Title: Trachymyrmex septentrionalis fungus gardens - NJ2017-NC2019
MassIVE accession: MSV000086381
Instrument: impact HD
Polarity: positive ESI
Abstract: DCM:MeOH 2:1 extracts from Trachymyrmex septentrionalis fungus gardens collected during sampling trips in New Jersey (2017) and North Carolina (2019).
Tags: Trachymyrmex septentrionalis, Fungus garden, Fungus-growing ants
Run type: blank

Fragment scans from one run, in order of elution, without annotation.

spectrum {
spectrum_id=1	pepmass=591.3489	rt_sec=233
m/z (Th)  Abund
105.0374  32
117.0386  38
191.0644  64
205.0801  27
233.1146  288
234.1180  43
278.1748  1000
279.1803  192
280.1832  44
}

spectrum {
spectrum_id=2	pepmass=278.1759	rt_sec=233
m/z (Th)  Abund
91.0194   479
105.0373  606
115.0232  137
117.0392  692
129.0408  229
155.0597  400
178.0544  277
179.0619  358
191.0636  1000
192.0695  257
193.0788  165
203.0647  306
204.0724  323
205.0804  520
217.0815  122
218.0897  660
233.1145  717
278.1755  315
}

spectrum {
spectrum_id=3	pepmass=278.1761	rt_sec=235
m/z (Th)  Abund
91.0193   496
105.0372  652
115.0232  137
117.0391  739
129.0407  269
141.0419  127
155.0594  472
178.0544  290
179.0622  397
191.0638  1000
192.0694  305
193.0787  150
203.0655  355
204.0715  350
205.0807  651
218.0898  738
233.1142  802
278.1757  412
}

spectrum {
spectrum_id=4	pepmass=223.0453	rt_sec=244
m/z (Th)  Abund
73.0082   74
150.9973  69
169.0119  72
178.9793  50
190.9790  677
191.9794  147
192.9771  56
196.9538  48
207.0128  794
208.0142  125
208.9911  1000
209.9931  170
210.9630  33
210.9883  62
216.9817  29
}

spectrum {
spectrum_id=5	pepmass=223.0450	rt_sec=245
m/z (Th)  Abund
73.0092   68
91.0213   53
150.9987  99
162.9462  35
169.0118  101
190.9784  521
191.9795  167
192.9751  51
196.9542  47
207.0122  799
208.0118  141
208.9915  1000
209.9938  96
210.9867  110
214.9690  41
}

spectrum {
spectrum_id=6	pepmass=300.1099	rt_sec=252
m/z (Th)  Abund
184.0897  57
212.0873  130
213.0897  18
240.0853  12
268.0816  1000
269.0848  169
270.0880  15
286.0930  56
}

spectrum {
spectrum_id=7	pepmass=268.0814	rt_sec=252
m/z (Th)  Abund
129.0391  15
156.0551  27
168.0526  18
184.0896  716
185.0941  71
196.0917  33
212.0871  520
213.0908  87
240.0862  17
268.0817  1000
}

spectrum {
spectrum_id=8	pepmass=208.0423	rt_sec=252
m/z (Th)  Abund
184.0889  1000
196.5355  789
}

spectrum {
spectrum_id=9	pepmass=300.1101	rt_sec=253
m/z (Th)  Abund
184.0897  72
212.0875  110
213.0904  18
268.0816  1000
269.0852  164
270.0882  24
286.0933  55
287.0963  12
}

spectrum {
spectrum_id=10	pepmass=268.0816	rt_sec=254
m/z (Th)  Abund
156.0566  23
184.0897  738
185.0932  66
196.0926  19
212.0874  412
213.0903  82
268.0811  1000
}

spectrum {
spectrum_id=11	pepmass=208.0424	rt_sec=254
m/z (Th)  Abund
150.0413  396
184.0898  604
196.5324  1000
205.5383  588
}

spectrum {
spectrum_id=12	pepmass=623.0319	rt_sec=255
m/z (Th)  Abund
269.9211  39
289.9282  53
322.0934  162
331.9419  93
351.9497  66
353.9453  37
393.9627  159
395.9599  38
413.9692  107
415.9654  112
455.9825  166
457.9784  53
475.9887  169
477.9857  329
540.0032  833
541.0059  93
558.0154  266
623.0317  1000
}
